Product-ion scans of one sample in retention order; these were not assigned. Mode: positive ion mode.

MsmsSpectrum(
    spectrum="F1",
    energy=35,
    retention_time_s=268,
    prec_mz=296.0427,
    mz_array=[198.000,203.839,218.873,221.016,245.037,267.004],
    intensity_array=[999,124,98,219,103,196]
)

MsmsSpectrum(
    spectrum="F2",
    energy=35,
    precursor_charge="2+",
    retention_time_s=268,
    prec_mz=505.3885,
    mz_array=[112.302,121.958,122.378,125.785,133.085,134.087,145.261,164.534,173.459,177.111,194.004,214.129,221.138,226.834,233.646,243.150,302.618,362.222,460.050,591.355,720.379,995.878],
    intensity_array=[80,96,90,101,772,89,90,109,999,313,118,107,175,131,116,115,123,279,132,192,128,133]
)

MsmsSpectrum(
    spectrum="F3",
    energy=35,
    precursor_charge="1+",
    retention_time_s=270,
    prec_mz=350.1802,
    mz_array=[61.953,83.049,86.013,111.044,137.016,151.871,219.953,230.006,262.914,282.184,342.405],
    intensity_array=[354,999,385,505,379,381,397,371,398,371,496]
)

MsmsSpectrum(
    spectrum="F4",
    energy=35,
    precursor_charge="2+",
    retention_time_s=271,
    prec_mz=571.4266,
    mz_array=[117.090,117.165,123.795,133.085,139.787,146.306,159.012,160.919,172.589,173.463,177.111,193.445,193.768,221.137,228.836,308.103,315.256,416.385,543.222,758.902,882.652,1131.690],
    intensity_array=[137,175,163,999,143,144,173,165,224,250,427,164,150,233,178,180,192,257,205,212,223,206]
)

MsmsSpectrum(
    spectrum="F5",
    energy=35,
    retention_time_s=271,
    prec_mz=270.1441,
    mz_array=[57.909,60.985,70.065,89.859,114.054,146.820],
    intensity_array=[874,901,999,781,860,840]
)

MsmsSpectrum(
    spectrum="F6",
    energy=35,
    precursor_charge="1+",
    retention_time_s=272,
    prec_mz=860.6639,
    mz_array=[99.919,105.104,133.085,150.949,159.914,178.916,183.199,242.828,334.153,713.356],
    intensity_array=[363,512,999,565,635,589,654,731,846,795]
)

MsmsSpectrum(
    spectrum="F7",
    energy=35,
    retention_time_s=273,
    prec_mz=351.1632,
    mz_array=[64.995,92.926,97.921,118.016,128.969,132.112,138.086,291.755,351.163],
    intensity_array=[60,79,71,65,65,54,53,57,999]
)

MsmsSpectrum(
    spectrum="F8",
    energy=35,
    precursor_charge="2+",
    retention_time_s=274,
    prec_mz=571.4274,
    mz_array=[117.090,133.085,141.043,168.387,173.447,173.457,173.467,177.111,198.717,204.770,217.996,221.138,341.339,399.765,404.156,416.939,429.261,561.036,665.058,863.072,887.819,944.353],
    intensity_array=[139,957,129,151,138,999,458,664,148,149,133,275,219,155,145,143,153,168,150,195,184,161]
)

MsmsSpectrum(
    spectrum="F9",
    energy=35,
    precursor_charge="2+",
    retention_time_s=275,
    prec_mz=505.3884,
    mz_array=[133.085,173.460,177.111,188.308,193.748,198.052,199.125,221.136,228.326,269.959,309.190,362.221,377.968,382.882,434.479,460.383,463.263,471.096,594.496,681.727,689.094,845.148],
    intensity_array=[442,999,511,95,107,108,138,142,108,114,101,264,123,105,116,117,129,111,143,118,129,120]
)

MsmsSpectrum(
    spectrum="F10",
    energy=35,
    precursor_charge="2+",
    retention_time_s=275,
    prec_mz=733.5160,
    mz_array=[133.085,166.018,173.458,174.863,177.111,178.714,214.382,254.168,265.851,306.562,380.475,399.204,478.333,495.264,551.327,607.387,657.862,663.452,1128.666,1138.692,1202.407,1442.756],
    intensity_array=[794,260,634,271,534,298,301,378,312,330,302,340,378,999,657,602,328,866,331,338,350,349]
)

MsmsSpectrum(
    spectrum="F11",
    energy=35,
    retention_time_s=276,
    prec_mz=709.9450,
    mz_array=[89.060,93.132,133.086,177.112,187.793,490.883,496.271,576.669],
    intensity_array=[999,158,745,233,198,181,304,174]
)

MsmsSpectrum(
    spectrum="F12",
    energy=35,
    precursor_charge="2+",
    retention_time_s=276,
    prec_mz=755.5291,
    mz_array=[133.085,141.086,143.023,173.458,173.468,177.111,189.415,199.010,203.912,206.715,215.520,285.297,320.117,358.338,925.144],
    intensity_array=[178,66,59,999,128,89,69,69,75,65,67,76,87,80,80]
)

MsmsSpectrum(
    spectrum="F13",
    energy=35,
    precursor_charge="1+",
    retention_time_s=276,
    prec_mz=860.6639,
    mz_array=[90.067,133.085,141.834,152.040,177.111,222.780,259.273,314.289,430.932,443.077,551.583,608.235],
    intensity_array=[330,999,570,502,780,628,643,675,895,758,775,907]
)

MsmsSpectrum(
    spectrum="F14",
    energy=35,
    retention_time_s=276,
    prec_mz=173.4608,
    mz_array=[53.586,61.021,67.700,69.542,71.135,74.478,84.721,112.831,130.205,173.463],
    intensity_array=[458,445,462,470,491,556,472,467,402,999]
)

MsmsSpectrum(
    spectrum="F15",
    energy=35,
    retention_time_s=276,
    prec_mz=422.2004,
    mz_array=[69.090,197.227,212.104,254.172,422.200],
    intensity_array=[51,51,67,56,999]
)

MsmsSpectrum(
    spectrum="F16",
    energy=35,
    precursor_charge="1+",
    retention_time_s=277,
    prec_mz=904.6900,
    mz_array=[102.000,133.085,191.840,295.967,848.791],
    intensity_array=[486,839,729,893,999]
)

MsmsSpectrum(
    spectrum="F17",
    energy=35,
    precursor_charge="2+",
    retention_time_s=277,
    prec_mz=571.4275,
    mz_array=[110.152,133.085,134.089,141.010,154.046,173.458,173.964,174.901,177.111,199.125,205.175,205.848,210.120,211.285,215.740,221.137,223.133,230.375,337.607,386.371,706.445,897.632],
    intensity_array=[132,999,176,143,145,798,144,140,393,134,169,162,161,133,137,198,140,134,145,177,188,173]
)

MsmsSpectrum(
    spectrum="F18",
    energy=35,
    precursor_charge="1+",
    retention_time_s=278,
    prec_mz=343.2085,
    mz_array=[70.065,128.070,240.231,262.999,283.156,300.933,333.990],
    intensity_array=[643,974,999,673,660,559,614]
)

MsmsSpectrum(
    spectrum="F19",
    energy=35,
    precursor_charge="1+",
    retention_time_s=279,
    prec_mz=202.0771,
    mz_array=[52.913,93.964,132.966,202.077],
    intensity_array=[37,30,32,999]
)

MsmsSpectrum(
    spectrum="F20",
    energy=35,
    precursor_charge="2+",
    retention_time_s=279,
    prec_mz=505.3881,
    mz_array=[133.085,147.337,147.346,147.356,147.365,147.375,166.086,173.461,177.111,203.626,211.120,221.138,258.065,327.073,341.147,362.221,503.307,557.789,592.362,608.990,635.376,817.918],
    intensity_array=[999,188,200,269,231,206,160,315,589,212,173,434,166,165,171,593,275,180,226,170,224,178]
)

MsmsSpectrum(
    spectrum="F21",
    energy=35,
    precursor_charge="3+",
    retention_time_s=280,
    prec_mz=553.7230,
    mz_array=[148.285,167.118,173.461,193.377,204.235,303.583,355.069,393.260,574.203,821.011,866.721,1228.141,1612.383],
    intensity_array=[387,386,999,449,468,576,741,466,471,537,552,614,607]
)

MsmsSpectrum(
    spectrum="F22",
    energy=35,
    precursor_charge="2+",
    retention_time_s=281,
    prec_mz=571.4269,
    mz_array=[112.984,116.998,117.574,118.188,122.059,132.754,133.085,134.089,139.854,173.457,173.466,174.534,177.111,204.763,221.137,277.801,316.313,340.116,531.076,552.485,563.916,660.328],
    intensity_array=[106,89,84,83,87,103,999,115,113,652,316,116,450,124,329,117,157,144,186,153,158,184]
)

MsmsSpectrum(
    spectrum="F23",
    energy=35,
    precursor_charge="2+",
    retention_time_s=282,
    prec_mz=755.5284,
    mz_array=[133.085,140.940,147.336,147.345,147.353,147.363,147.372,162.274,173.461,177.111,229.955,270.217,279.561,313.309,349.320,483.756,512.102,525.312],
    intensity_array=[999,236,244,298,585,507,356,224,666,408,234,243,303,308,307,294,291,299]
)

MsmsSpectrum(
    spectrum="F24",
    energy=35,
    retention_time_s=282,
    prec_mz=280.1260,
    mz_array=[103.112,140.902,194.089,219.057,220.059,226.256,280.126],
    intensity_array=[112,101,212,151,296,122,999]
)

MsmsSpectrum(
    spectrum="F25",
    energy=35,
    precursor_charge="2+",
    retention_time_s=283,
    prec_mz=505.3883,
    mz_array=[127.081,133.085,155.011,172.066,173.459,177.111,198.919,199.124,254.123,272.861,280.682,284.123,321.894,340.207,360.545,360.928,362.220,362.722,388.997,503.306,674.537,914.688],
    intensity_array=[136,999,158,148,545,770,146,247,177,179,209,269,179,181,198,175,325,199,181,216,185,194]
)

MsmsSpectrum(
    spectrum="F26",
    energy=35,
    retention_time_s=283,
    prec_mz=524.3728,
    mz_array=[87.044,89.059,133.085,177.111,507.422],
    intensity_array=[387,999,651,352,386]
)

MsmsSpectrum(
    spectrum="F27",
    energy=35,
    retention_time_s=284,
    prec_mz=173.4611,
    mz_array=[102.902,114.054,130.135,149.149,163.851],
    intensity_array=[850,999,828,783,892]
)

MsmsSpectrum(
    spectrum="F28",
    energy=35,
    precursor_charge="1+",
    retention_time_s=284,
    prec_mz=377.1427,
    mz_array=[193.057,221.052,239.063,290.110,317.121,319.972,336.115,377.143],
    intensity_array=[62,59,237,56,672,59,790,999]
)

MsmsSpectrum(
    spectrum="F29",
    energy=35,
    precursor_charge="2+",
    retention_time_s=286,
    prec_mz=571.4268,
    mz_array=[108.669,117.090,120.287,121.538,132.053,132.466,133.085,173.462,177.111,199.124,204.713,221.138,229.895,281.635,300.574,370.411,379.620,401.215,474.275,563.917,949.716,1131.414],
    intensity_array=[95,148,93,121,134,127,999,757,539,259,146,198,161,148,176,180,168,158,169,243,215,208]
)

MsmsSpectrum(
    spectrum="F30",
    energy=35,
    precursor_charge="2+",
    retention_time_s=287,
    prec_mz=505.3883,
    mz_array=[102.067,104.964,112.086,117.091,133.085,150.615,159.029,159.270,173.454,173.464,177.111,218.138,221.137,260.032,283.171,296.897,330.689,341.675,362.222,381.881,451.018,705.927],
    intensity_array=[78,76,115,95,999,132,103,115,167,720,417,132,147,143,110,130,133,141,185,151,150,144]
)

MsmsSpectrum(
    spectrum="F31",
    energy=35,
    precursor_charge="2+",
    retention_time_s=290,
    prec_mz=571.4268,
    mz_array=[133.085,134.089,157.487,172.615,173.460,177.111,180.427,187.017,188.983,196.757,221.137,267.404,332.581,362.315,404.338,415.884,526.100,652.410,671.290,702.845,993.746,1134.451],
    intensity_array=[999,161,115,122,773,307,121,114,127,113,158,147,143,142,137,152,155,177,141,150,240,165]
)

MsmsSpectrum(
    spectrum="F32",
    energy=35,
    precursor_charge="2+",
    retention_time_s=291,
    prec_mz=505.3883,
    mz_array=[110.391,112.086,119.125,133.085,156.200,159.343,169.404,173.459,177.111,195.516,199.124,221.138,228.487,243.149,362.221,441.267,567.404,630.104,665.428,761.856,979.227],
    intensity_array=[54,91,69,646,73,74,98,999,358,87,137,139,89,107,140,89,96,105,98,104,132]
)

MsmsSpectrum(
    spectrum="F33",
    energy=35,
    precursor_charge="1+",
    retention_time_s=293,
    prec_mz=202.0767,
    mz_array=[57.028,70.065,78.984,86.060,132.925,202.077],
    intensity_array=[27,39,31,43,30,999]
)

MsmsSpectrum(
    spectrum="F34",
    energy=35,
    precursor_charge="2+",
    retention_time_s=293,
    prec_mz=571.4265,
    mz_array=[108.355,116.081,118.094,122.255,124.668,132.239,133.085,142.384,162.657,173.458,177.111,209.650,221.137,237.791,304.757,367.188,424.291,563.413,627.691,905.687,992.513,1132.911],
    intensity_array=[100,108,101,118,121,110,999,115,126,714,453,158,244,141,155,152,191,190,188,196,187,171]
)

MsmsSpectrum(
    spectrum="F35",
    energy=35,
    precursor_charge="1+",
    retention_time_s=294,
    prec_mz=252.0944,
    mz_array=[72.971,192.835,212.054,218.859,252.094],
    intensity_array=[54,76,64,57,999]
)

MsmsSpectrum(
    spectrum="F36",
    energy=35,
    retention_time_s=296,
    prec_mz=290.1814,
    mz_array=[77.895,79.005,101.884,103.094,142.956,157.060,160.995,228.097],
    intensity_array=[638,618,650,681,679,999,648,980]
)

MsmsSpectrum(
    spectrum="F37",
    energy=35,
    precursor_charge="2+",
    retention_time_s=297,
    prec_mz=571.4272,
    mz_array=[133.085,147.351,147.361,147.370,147.380,173.459,177.111,199.125,206.045,221.137,221.638,239.986,260.052,304.374,316.120,389.101,395.037,436.444,609.909,615.183,685.447,822.251],
    intensity_array=[165,53,65,43,34,61,68,62,999,41,35,34,35,38,35,753,34,42,39,37,34,48]
)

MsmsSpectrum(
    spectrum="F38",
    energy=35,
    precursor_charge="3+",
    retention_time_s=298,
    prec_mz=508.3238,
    mz_array=[129.076,133.085,133.499,137.181,137.365,145.358,157.043,159.218,165.008,173.458,177.111,187.010,206.045,212.587,221.138,242.068,491.428,558.929,1249.537,1342.700],
    intensity_array=[169,732,218,225,196,206,220,203,215,650,814,221,486,235,415,265,999,265,363,307]
)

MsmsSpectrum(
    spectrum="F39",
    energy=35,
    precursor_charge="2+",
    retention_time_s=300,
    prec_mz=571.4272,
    mz_array=[114.523,123.288,127.046,133.085,144.836,147.808,164.302,173.458,173.465,177.111,178.116,206.045,221.138,283.175,389.102,563.414,636.383,673.581],
    intensity_array=[84,107,103,999,102,110,128,243,153,305,127,809,294,187,280,175,156,148]
)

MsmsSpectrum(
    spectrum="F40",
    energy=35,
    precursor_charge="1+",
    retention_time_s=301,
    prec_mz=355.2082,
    mz_array=[67.024,70.065,71.070,117.943,124.843,176.883,228.856,235.814],
    intensity_array=[248,999,267,248,266,272,271,277]
)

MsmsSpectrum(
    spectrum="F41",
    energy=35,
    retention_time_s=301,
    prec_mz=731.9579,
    mz_array=[89.060,90.125,115.059,133.086,139.924,205.108,315.156,458.813,533.063],
    intensity_array=[999,119,114,666,123,118,129,131,131]
)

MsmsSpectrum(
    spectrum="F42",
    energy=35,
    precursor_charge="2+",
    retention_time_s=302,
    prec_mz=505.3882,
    mz_array=[133.085,160.792,173.454,173.464,175.324,177.111,193.648,199.124,221.137,222.018,240.693,341.340,362.220,362.725,503.306,539.309,565.643,573.039,608.387,636.702,965.369,989.243],
    intensity_array=[700,110,351,999,108,358,118,100,245,107,126,122,229,152,120,116,124,129,181,112,129,139]
)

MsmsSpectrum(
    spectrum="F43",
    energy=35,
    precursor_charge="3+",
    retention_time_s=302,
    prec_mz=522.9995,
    mz_array=[133.085,147.346,147.355,147.364,147.373,147.382,173.462,177.111,185.208,201.041,221.137,223.403,226.154,243.150,399.353,541.143,743.600,860.242,929.727,1022.133,1138.152,1242.617],
    intensity_array=[999,351,385,359,316,232,516,547,250,243,375,257,227,252,243,240,277,314,280,250,274,296]
)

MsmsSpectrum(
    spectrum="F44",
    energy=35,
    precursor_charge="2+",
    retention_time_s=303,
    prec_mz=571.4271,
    mz_array=[133.085,146.987,159.358,163.494,173.461,177.111,178.115,194.914,208.581,221.137,288.171,293.558,348.066,386.907,422.160,428.764,514.225,533.196,592.354,647.755,697.443,971.629],
    intensity_array=[999,144,134,138,595,366,152,136,140,211,156,170,158,177,161,316,574,168,186,157,182,182]
)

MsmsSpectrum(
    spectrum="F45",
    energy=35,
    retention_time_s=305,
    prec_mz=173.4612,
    mz_array=[53.034,55.054,58.918,68.083,70.065,71.076,86.096,146.979],
    intensity_array=[505,555,546,658,999,838,875,513]
)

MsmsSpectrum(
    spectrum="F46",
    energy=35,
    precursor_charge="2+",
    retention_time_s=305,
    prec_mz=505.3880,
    mz_array=[133.085,147.339,147.347,147.357,147.366,147.375,173.462,177.111,218.501,221.137,221.966,258.060,362.222,456.966,495.919,527.754,591.356,592.477,616.647,635.385,645.919,950.632],
    intensity_array=[999,208,211,236,232,240,300,730,174,417,170,196,327,174,185,226,219,175,172,164,178,183]
)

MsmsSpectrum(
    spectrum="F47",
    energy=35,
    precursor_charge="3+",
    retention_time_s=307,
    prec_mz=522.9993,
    mz_array=[133.085,135.168,138.396,147.344,147.354,147.363,147.371,167.838,173.459,177.112,211.956,219.825,269.156,307.238,325.274,393.560,403.981,491.273,540.994,1180.414,1260.591,1551.141],
    intensity_array=[999,247,263,346,421,577,337,246,565,689,260,269,297,286,290,294,290,325,287,328,302,340]
)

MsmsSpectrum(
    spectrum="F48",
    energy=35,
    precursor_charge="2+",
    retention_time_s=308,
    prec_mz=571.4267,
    mz_array=[117.090,133.085,144.413,155.444,160.026,173.458,173.467,177.111,199.125,221.137,223.541,223.796,229.651,236.844,243.150,245.555,314.646,353.216,514.226,548.336,609.158,1030.070],
    intensity_array=[132,999,108,105,111,824,171,322,166,196,128,114,132,107,118,121,121,145,770,148,132,145]
)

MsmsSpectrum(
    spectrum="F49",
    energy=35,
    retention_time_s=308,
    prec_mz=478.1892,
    mz_array=[72.080,78.883,82.897,106.065,115.079,276.042,280.126,299.717,357.729,361.148,478.190],
    intensity_array=[33,32,29,40,32,35,91,39,30,57,999]
)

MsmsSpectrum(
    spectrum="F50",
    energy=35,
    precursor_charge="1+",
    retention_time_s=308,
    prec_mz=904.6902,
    mz_array=[101.856,133.085,148.091,149.941,155.133,156.957,162.960,179.996,202.093,289.978,357.410,387.353,427.390,451.708],
    intensity_array=[386,999,413,494,446,470,363,431,461,551,577,539,562,583]
)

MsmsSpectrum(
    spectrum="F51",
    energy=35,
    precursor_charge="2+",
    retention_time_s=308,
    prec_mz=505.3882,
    mz_array=[104.902,110.024,124.741,126.327,133.085,134.572,154.375,159.400,159.500,164.721,173.458,177.111,219.962,221.137,231.559,292.499,312.094,362.222,362.723,491.479,580.743,635.385],
    intensity_array=[88,87,96,106,999,101,124,107,102,132,527,482,132,416,160,157,146,487,175,144,174,225]
)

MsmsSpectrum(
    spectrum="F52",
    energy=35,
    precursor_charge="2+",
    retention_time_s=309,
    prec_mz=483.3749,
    mz_array=[100.782,113.287,113.659,119.794,133.085,137.656,147.351,147.359,147.370,147.378,149.365,173.461,177.112,191.113,208.824,218.981,220.221,340.211,459.074,467.293,488.730,588.416],
    intensity_array=[157,166,214,188,999,235,440,462,294,298,231,482,476,265,326,245,239,333,273,246,225,271]
)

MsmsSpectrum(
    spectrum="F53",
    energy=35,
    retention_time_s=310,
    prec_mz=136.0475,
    mz_array=[86.998],
    intensity_array=[999]
)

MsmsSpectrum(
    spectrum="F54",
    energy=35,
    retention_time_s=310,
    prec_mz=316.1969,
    mz_array=[70.065,95.124,115.086,117.853,163.820,169.094,241.821,278.967],
    intensity_array=[999,325,767,348,365,360,387,362]
)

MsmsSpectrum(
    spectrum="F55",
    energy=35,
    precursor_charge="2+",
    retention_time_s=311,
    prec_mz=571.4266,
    mz_array=[122.563,133.085,136.046,146.668,171.674,173.459,177.111,178.684,221.138,243.150,246.483,257.114,271.281,364.595,416.430,432.909,437.773,563.783,578.336,949.733],
    intensity_array=[75,602,82,93,90,999,260,85,194,140,87,110,105,129,106,98,123,98,119,119]
)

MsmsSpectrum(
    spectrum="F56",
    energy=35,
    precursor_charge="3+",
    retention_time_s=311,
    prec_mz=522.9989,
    mz_array=[133.085,144.596,158.372,173.459,177.111,190.969,199.124,221.136,227.800,234.638,238.939,243.623,253.577,277.592,674.298,702.865,748.662,776.880,782.293,942.523,1013.325,1134.242],
    intensity_array=[477,105,112,999,329,113,130,103,126,106,104,122,134,110,112,128,120,125,135,144,144,144]
)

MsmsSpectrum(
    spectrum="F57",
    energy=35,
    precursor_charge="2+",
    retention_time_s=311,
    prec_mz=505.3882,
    mz_array=[119.153,133.085,173.453,173.461,177.112,221.137,360.642,362.221,388.142,396.746,423.183,423.642,459.729,460.898,475.779,501.104,591.355,635.382,671.340,796.471,816.639,862.031],
    intensity_array=[176,999,163,650,495,229,204,398,207,199,193,232,200,206,211,218,274,426,248,199,219,206]
)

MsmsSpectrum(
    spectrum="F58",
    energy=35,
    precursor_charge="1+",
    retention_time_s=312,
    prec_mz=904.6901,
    mz_array=[95.048,102.075,104.945,120.117,133.085,135.039,135.919,182.918,198.774,204.903,223.958,319.348,337.844,345.871,499.356,606.394],
    intensity_array=[543,537,502,552,808,607,684,769,679,929,917,899,894,999,960,955]
)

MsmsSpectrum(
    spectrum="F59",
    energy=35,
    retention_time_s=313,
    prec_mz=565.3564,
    mz_array=[89.059,105.069,115.029,133.085,147.172,150.935,282.278,292.963,310.310,339.274,346.163,565.359],
    intensity_array=[999,831,325,612,308,349,579,341,631,334,463,388]
)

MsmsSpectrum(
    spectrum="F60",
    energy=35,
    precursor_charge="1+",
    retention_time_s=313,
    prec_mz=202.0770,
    mz_array=[63.070,94.078,101.007,147.028,202.077],
    intensity_array=[32,33,35,34,999]
)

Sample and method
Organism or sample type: Homo sapiens
Instrument: Obitrap ID-X Tribrid
Material: tibial bone
Clinical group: deceased body donor
Time: 834 days post-mortem
Method: HILIC, positive ESI, metabolomics
Decomposition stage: Skeletonised
Title: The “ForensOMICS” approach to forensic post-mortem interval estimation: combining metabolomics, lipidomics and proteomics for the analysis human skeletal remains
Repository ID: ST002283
